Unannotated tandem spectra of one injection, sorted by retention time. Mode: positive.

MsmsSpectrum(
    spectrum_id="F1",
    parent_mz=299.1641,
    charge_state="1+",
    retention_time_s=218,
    ms2=[(299.1639,100),(199.1115,12),(253.1584,10),(255.1741,10),(185.0961,10),(253.1953,8),(64.0686,6),(185.1320,6),(169.1012,4),(95.0857,4),(157.1008,4),(171.1163,4),(159.0807,4),(211.1108,4)]
)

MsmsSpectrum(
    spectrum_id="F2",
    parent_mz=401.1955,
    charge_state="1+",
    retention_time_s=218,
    ms2=[(299.1999,100),(253.1945,94),(269.1533,66),(225.1634,56),(299.1637,54),(194.0936,48),(253.1584,44),(327.1948,43),(281.1895,40),(297.1485,38),(255.2103,34),(309.1842,29),(271.2050,27),(95.0494,26)]
)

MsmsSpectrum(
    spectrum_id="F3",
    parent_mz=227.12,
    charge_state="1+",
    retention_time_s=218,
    ms2=[(57.0341,100),(58.0375,36),(155.0656,14),(154.0623,7),(170.0891,5),(59.0383,5)]
)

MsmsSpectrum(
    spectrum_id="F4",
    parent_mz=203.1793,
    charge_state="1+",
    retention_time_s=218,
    ms2=[(147.1166,100),(203.1792,97),(95.0858,28),(105.0700,25),(119.0855,24),(133.1011,24),(109.1013,22),(107.0857,18),(81.0703,16),(161.1322,14),(121.1012,12),(93.0703,7),(91.0545,7),(148.1198,6)]
)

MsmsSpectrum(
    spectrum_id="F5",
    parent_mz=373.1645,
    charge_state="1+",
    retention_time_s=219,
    ms2=[(137.0596,100),(151.0752,59),(253.1219,48),(189.0909,45),(285.1118,37),(157.0647,29),(267.1011,23),(253.0857,23),(221.0602,21),(221.0955,21),(225.0908,18),(129.0698,12),(249.0910,12),(161.0598,12)]
)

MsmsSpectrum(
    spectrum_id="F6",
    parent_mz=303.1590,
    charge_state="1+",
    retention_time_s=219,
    ms2=[(201.0910,100),(243.1378,73),(183.0804,68),(260.1043,31),(187.0753,29),(261.1118,28),(200.0831,23),(225.1271,22),(303.1588,14),(199.0754,9),(243.1026,9),(173.0599,9),(175.0754,8),(202.0942,7)]
)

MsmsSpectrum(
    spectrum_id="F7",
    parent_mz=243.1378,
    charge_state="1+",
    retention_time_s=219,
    ms2=[(183.0804,100),(201.0909,95),(243.1379,76),(187.0752,62),(175.0754,40),(200.0830,32),(225.1272,31),(155.0854,27),(197.1328,19),(169.0648,14),(197.0960,12),(173.0591,11),(215.1064,10),(173.0958,10)]
)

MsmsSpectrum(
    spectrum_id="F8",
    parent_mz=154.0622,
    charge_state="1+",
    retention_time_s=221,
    ms2=[(113.9638,100),(72.9376,56),(154.0622,40),(139.0387,34),(131.9741,27),(90.9480,18),(148.9768,11),(130.9664,10),(71.9299,8),(93.0338,6),(111.9685,4)]
)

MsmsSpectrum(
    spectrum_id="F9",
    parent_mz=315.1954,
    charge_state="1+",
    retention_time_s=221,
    ms2=[(297.1846,100),(171.1165,62),(209.1321,40),(185.1320,39),(199.1112,38),(251.1789,33),(211.1471,29),(241.1580,28),(241.1222,28),(195.1167,28),(213.1266,28),(213.0911,26),(183.1164,24),(279.1743,23)]
)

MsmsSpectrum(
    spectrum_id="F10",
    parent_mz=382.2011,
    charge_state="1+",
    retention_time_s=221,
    ms2=[(336.1953,100),(119.0855,55),(253.1582,51),(266.1170,32),(282.1483,29),(155.0853,28),(299.1638,21),(318.1847,19),(242.1172,18),(225.1634,18),(306.1844,16),(288.1741,13),(224.1066,13),(248.1064,13)]
)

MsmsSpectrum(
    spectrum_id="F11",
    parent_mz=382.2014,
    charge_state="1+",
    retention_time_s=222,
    ms2=[(336.1956,100),(119.0856,80),(253.1586,64),(337.1987,50),(155.0854,42),(266.1174,41),(282.1488,36),(242.1172,27),(225.1637,24),(299.1639,24),(254.1619,22),(318.1853,22),(306.1848,20),(224.1068,19)]
)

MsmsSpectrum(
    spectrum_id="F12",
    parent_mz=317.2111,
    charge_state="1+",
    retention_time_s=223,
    ms2=[(215.1066,100),(281.1896,76),(253.1948,71),(299.1997,70),(95.0859,61),(197.1321,55),(183.1164,49),(211.1118,48),(169.1011,45),(229.1222,39),(239.1789,39),(187.1114,36),(171.1163,34),(197.0959,30)]
)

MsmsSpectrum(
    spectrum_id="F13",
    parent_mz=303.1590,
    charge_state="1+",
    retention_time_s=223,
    ms2=[(201.0908,100),(285.1485,87),(189.0909,81),(243.1377,68),(225.1272,67),(257.1532,59),(199.1113,56),(239.1426,49),(213.1271,37),(267.1372,36),(217.0855,33),(173.0961,33),(161.0960,31),(183.0806,31)]
)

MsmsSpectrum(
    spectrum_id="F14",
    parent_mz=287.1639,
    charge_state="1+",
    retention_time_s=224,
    ms2=[(287.1638,100),(169.1009,16),(187.1115,8),(159.1167,8),(119.0492,7),(145.1011,4),(185.0962,3),(157.1013,3),(159.0804,3),(185.1322,3),(173.0960,2),(223.1477,2),(81.0704,2),(127.0751,2)]
)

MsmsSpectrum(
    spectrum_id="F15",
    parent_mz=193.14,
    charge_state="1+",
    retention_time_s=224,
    ms2=[(119.0492,100),(120.0525,17),(193.1416,11),(100.0760,7),(72.0449,4)]
)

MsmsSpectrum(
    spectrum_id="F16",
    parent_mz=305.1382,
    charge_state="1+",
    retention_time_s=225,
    ms2=[(305.1370,100),(189.0907,80),(245.1167,44),(217.1219,34),(263.1272,34),(151.0387,32),(202.0976,8),(175.0752,7),(217.0879,7),(93.0698,6),(203.0692,6),(83.0129,6),(139.0749,5),(203.1050,5)]
)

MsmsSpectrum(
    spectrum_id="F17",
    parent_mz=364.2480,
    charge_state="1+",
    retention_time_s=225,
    ms2=[(203.1792,100),(147.1166,93),(127.0389,53),(102.0552,50),(144.0654,41),(119.0856,27),(109.1014,17),(95.0858,16),(133.1012,12),(105.0700,11),(123.1168,11),(364.2492,11),(121.1012,10),(161.1324,10)]
)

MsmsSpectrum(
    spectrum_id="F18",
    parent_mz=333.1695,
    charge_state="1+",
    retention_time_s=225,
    ms2=[(269.1532,100),(255.1377,74),(227.1426,54),(297.1487,42),(251.1425,36),(201.0905,35),(185.0960,30),(315.1589,29),(237.1274,28),(213.1275,25),(279.1382,23),(241.1590,23),(199.1114,22),(187.1117,19)]
)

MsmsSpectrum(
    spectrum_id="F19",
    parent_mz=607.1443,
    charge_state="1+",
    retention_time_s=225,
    ms2=[(209.0442,100),(175.0750,23),(371.1125,17),(176.0828,11),(177.0907,5),(210.0483,5),(341.1008,4),(65.0192,4)]
)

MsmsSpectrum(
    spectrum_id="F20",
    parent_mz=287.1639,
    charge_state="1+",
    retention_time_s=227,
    ms2=[(287.1637,100),(135.0439,43),(161.0959,33),(185.0961,16),(109.1014,11),(175.0752,11),(97.0651,8),(151.1117,7),(137.0960,7),(269.1533,7),(137.0597,7),(201.0905,6),(161.0293,6),(187.1115,6)]
)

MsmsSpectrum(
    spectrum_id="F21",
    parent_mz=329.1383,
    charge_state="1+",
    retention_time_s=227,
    ms2=[(223.1114,100),(163.0751,76),(251.1066,48),(183.0804,48),(195.1165,48),(241.1221,46),(269.1163,25),(199.0746,24),(197.1321,22),(225.1279,22),(145.1013,21),(283.1325,17),(205.1018,17),(215.0701,16)]
)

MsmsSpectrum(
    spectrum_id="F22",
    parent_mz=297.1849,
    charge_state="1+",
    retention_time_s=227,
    ms2=[(211.1115,100),(199.1115,38),(279.1738,37),(99.0806,35),(297.1841,35),(213.1270,32),(173.0958,26),(185.0960,22),(253.1581,21),(147.0803,16),(225.1268,15),(237.1264,12),(189.0906,12),(171.0805,11)]
)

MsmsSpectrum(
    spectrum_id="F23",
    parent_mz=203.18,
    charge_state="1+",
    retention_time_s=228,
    ms2=[(203.1791,100),(95.0858,67),(147.1166,63),(107.0857,42),(109.1013,32),(133.1010,31),(57.0705,24),(161.1322,22),(81.0703,22),(105.0700,22),(119.0856,21),(121.1012,17),(58.0739,12),(93.0701,12)]
)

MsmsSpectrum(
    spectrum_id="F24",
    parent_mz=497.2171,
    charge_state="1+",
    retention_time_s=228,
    ms2=[(161.0595,100),(447.1799,99),(192.0779,52),(191.0701,37),(132.0570,26),(160.0516,23),(448.1835,22),(131.0491,12),(432.1563,10),(180.0779,7),(313.1432,7),(429.1696,7),(133.0652,7),(162.0633,5)]
)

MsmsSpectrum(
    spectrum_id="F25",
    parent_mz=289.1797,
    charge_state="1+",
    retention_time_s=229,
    ms2=[(173.0958,100),(175.1115,86),(161.0958,85),(187.1113,70),(203.0701,53),(189.1269,51),(159.0802,48),(69.0704,37),(147.0801,35),(229.1219,35),(201.0906,31),(185.0957,29),(101.0599,28),(55.0548,27)]
)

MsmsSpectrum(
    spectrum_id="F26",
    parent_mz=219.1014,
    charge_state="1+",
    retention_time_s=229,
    ms2=[(159.0802,100),(173.0958,88),(201.0907,40),(145.1010,12),(174.0992,7),(160.0836,6),(158.0724,5),(159.1158,5),(219.1015,4)]
)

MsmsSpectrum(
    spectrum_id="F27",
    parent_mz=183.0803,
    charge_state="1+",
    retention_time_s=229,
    ms2=[(183.0803,100),(155.0853,57),(165.0697,16),(153.0697,7),(55.0185,4),(156.0887,4)]
)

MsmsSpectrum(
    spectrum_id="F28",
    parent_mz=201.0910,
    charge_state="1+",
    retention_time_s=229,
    ms2=[(155.0854,100),(183.0803,95),(129.0699,18),(117.0700,17),(165.0697,14),(184.0836,9),(156.0887,8),(73.0289,8),(173.0959,6),(57.0705,6),(201.0908,5),(153.0697,5),(55.0185,5),(141.0697,5)]
)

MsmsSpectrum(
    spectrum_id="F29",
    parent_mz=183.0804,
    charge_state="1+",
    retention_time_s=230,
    ms2=[(183.0804,100),(155.0854,63),(165.0698,18),(156.0888,16),(153.0699,10),(55.0185,6),(166.0731,5),(154.0761,3),(141.0698,3)]
)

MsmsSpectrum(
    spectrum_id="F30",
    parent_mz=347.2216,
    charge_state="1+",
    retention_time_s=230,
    ms2=[(241.1949,100),(185.1324,82),(95.0858,33),(145.1012,32),(199.1481,32),(287.2004,30),(131.0853,26),(171.1167,25),(201.1636,25),(147.1168,24),(157.1014,24),(269.1892,24),(259.2052,23),(159.1171,22)]
)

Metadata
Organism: Euphorbiaceae
Mass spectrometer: Q-Exactive Plus
Preparation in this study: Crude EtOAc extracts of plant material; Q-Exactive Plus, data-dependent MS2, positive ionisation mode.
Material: plant crude extract
Method: Q-Exactive Plus, ddMS2, positive mode
Setting: New Caledonia
Extract: ethyl acetate
Data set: New Caledonian Euphorbiaceae part1
Repository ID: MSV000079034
